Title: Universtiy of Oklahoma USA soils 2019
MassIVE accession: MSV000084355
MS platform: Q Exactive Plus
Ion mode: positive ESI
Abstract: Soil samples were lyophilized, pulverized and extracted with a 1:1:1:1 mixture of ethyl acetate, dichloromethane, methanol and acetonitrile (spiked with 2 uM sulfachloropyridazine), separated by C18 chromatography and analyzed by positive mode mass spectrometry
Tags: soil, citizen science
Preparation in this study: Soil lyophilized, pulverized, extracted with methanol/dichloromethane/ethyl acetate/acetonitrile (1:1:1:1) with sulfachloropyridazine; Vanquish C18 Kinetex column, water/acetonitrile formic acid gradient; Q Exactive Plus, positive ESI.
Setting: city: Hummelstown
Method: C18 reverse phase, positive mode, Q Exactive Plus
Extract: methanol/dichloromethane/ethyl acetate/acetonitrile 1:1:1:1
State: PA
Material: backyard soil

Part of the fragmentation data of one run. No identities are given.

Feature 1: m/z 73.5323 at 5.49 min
| mass | int |
| ----- | ----- |
| 56.0502 | 100 |
| 57.0342 | 43 |

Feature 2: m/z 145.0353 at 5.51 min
| mass | int |
| ----- | ----- |
| 60.9872 | 4 |
| 62.9297 | 4 |
| 78.9976 | 8 |
| 97.0079 | 11 |
| 104.0089 | 4 |
| 120.0236 | 2 |
| 121.9663 | 8 |
| 122.0193 | 100 |
| 140.0297 | 2 |
| 145.0351 | 16 |

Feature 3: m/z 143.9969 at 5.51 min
| mass | int |
| ----- | ----- |
| 70.0659 | 5 |
| 71.8808 | 3 |
| 71.8843 | 2 |
| 84.9601 | 100 |
| 98.0603 | 16 |
| 98.0967 | 10 |
| 102.9702 | 14 |
| 120.0242 | 2 |
| 125.9864 | 4 |
| 143.9967 | 3 |

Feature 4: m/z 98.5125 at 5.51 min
| mass | int |
| ----- | ----- |
| 56.9655 | 100 |
| 57.0453 | 1 |
| 70.0657 | 3 |

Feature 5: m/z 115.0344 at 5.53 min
| mass | int |
| ----- | ----- |
| 69.0705 | 97 |
| 70.0657 | 100 |
| 73.0767 | 32 |
| 80.0581 | 20 |

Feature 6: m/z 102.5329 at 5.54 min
| mass | int |
| ----- | ----- |
| 56.9655 | 100 |
| 70.0132 | 8 |
| 72.0032 | 2 |
| 79.0184 | 48 |
| 88.0236 | 19 |
| 97.0286 | 1 |

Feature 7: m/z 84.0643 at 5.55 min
| mass | int |
| ----- | ----- |
| 55.0548 | 5 |
| 56.0502 | 100 |

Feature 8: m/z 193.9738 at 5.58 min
| mass | int |
| ----- | ----- |
| 56.9655 | 3 |
| 57.0706 | 2 |
| 58.0659 | 24 |
| 107.0495 | 18 |
| 135.0441 | 100 |
| 152.9473 | 2 |
| 170.9576 | 3 |
| 176.0700 | 1 |
| 189.0438 | 1 |
| 193.9740 | 1 |

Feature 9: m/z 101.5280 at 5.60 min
| mass | int |
| ----- | ----- |
| 56.9655 | 100 |
| 59.0611 | 3 |
| 61.0078 | 1 |
| 70.0131 | 17 |
| 79.0184 | 49 |
| 88.0236 | 17 |
| 97.9916 | 1 |

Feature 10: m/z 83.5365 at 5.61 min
| mass | int |
| ----- | ----- |
| 52.5973 | 73 |
| 56.0502 | 86 |
| 57.1972 | 84 |
| 60.9924 | 84 |
| 71.7872 | 100 |

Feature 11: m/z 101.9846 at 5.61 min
| mass | int |
| ----- | ----- |
| 56.9655 | 100 |
| 70.0132 | 18 |
| 79.0184 | 48 |
| 88.0235 | 19 |

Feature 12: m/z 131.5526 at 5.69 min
| mass | int |
| ----- | ----- |
| 60.9872 | 2 |
| 69.0705 | 2 |
| 78.9974 | 6 |
| 80.9933 | 6 |
| 86.0968 | 51 |
| 97.0079 | 10 |
| 99.0036 | 48 |
| 104.0089 | 4 |
| 120.0238 | 3 |
| 122.0193 | 100 |

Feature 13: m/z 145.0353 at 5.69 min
| mass | int |
| ----- | ----- |
| 60.9871 | 4 |
| 62.9297 | 4 |
| 78.9975 | 7 |
| 84.9599 | 2 |
| 97.0079 | 10 |
| 104.0087 | 4 |
| 121.9662 | 8 |
| 122.0193 | 100 |
| 140.0301 | 3 |
| 145.0351 | 18 |

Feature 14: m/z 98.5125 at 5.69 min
| mass | int |
| ----- | ----- |
| 56.9655 | 100 |
| 57.0453 | 1 |
| 70.0655 | 1 |
| 70.9877 | 1 |

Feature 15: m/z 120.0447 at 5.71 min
| mass | int |
| ----- | ----- |
| 58.0658 | 5 |
| 74.0609 | 5 |
| 102.0916 | 100 |
| 120.0453 | 8 |

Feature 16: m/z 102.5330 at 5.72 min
| mass | int |
| ----- | ----- |
| 56.9655 | 100 |
| 70.0131 | 15 |
| 79.0184 | 39 |
| 88.0235 | 18 |

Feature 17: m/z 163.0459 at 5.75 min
| mass | int |
| ----- | ----- |
| 78.9976 | 2 |
| 80.9456 | 7 |
| 84.9602 | 2 |
| 105.0338 | 10 |
| 116.9665 | 8 |
| 122.0193 | 7 |
| 138.0343 | 6 |
| 139.9821 | 14 |
| 140.0298 | 100 |
| 163.0459 | 63 |

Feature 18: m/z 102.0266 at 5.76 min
| mass | int |
| ----- | ----- |
| 56.9655 | 100 |
| 70.0132 | 12 |
| 79.0184 | 47 |
| 88.0236 | 22 |

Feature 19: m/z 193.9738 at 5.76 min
| mass | int |
| ----- | ----- |
| 56.9654 | 2 |
| 58.0658 | 28 |
| 107.0493 | 18 |
| 135.0440 | 100 |
| 152.9469 | 3 |
| 170.9577 | 2 |
| 176.0703 | 3 |

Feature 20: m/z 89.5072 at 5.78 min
| mass | int |
| ----- | ----- |
| 61.0291 | 30 |
| 70.0657 | 4 |
| 72.0452 | 8 |
| 72.0814 | 100 |

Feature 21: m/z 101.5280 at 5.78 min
| mass | int |
| ----- | ----- |
| 56.9655 | 100 |
| 59.0610 | 4 |
| 61.0078 | 1 |
| 70.0131 | 16 |
| 79.0184 | 48 |
| 88.0235 | 16 |
| 97.9916 | 2 |

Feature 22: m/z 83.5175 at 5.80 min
| mass | int |
| ----- | ----- |
| 56.0503 | 100 |
| 71.4527 | 60 |
| 71.4559 | 59 |

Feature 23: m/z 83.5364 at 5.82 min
| mass | int |
| ----- | ----- |
| 51.2716 | 45 |
| 56.0501 | 84 |
| 60.0557 | 54 |
| 60.3319 | 53 |
| 70.8527 | 77 |
| 70.8561 | 100 |

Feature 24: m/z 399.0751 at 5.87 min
| mass | int |
| ----- | ----- |
| 56.9655 | 24 |
| 105.0338 | 74 |
| 149.0596 | 63 |
| 179.0014 | 17 |
| 197.0122 | 87 |
| 215.0224 | 23 |
| 220.0281 | 15 |
| 267.0539 | 13 |
| 371.0793 | 18 |
| 399.0746 | 100 |

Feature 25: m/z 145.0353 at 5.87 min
| mass | int |
| ----- | ----- |
| 60.9871 | 4 |
| 62.9298 | 4 |
| 78.9975 | 7 |
| 97.0079 | 13 |
| 104.0088 | 4 |
| 120.0236 | 2 |
| 121.9663 | 11 |
| 122.0193 | 100 |
| 140.0296 | 2 |
| 145.0352 | 21 |

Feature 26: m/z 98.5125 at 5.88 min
| mass | int |
| ----- | ----- |
| 56.9655 | 100 |
| 57.0454 | 2 |
| 70.0656 | 3 |
| 70.9898 | 3 |

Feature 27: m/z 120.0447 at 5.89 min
| mass | int |
| ----- | ----- |
| 56.0501 | 8 |
| 70.1015 | 38 |
| 92.0499 | 6 |
| 102.0918 | 100 |
| 120.0446 | 13 |

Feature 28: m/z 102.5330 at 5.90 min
| mass | int |
| ----- | ----- |
| 56.9655 | 100 |
| 69.9994 | 8 |
| 70.0131 | 11 |
| 79.0184 | 38 |
| 88.0235 | 23 |

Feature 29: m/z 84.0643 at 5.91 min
| mass | int |
| ----- | ----- |
| 56.0502 | 100 |
| 57.9883 | 4 |

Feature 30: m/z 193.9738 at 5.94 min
| mass | int |
| ----- | ----- |
| 56.9654 | 1 |
| 58.0658 | 24 |
| 59.0736 | 1 |
| 107.0494 | 18 |
| 135.0440 | 100 |
| 149.0594 | 1 |
| 152.9468 | 4 |
| 170.9576 | 4 |
| 176.0704 | 2 |
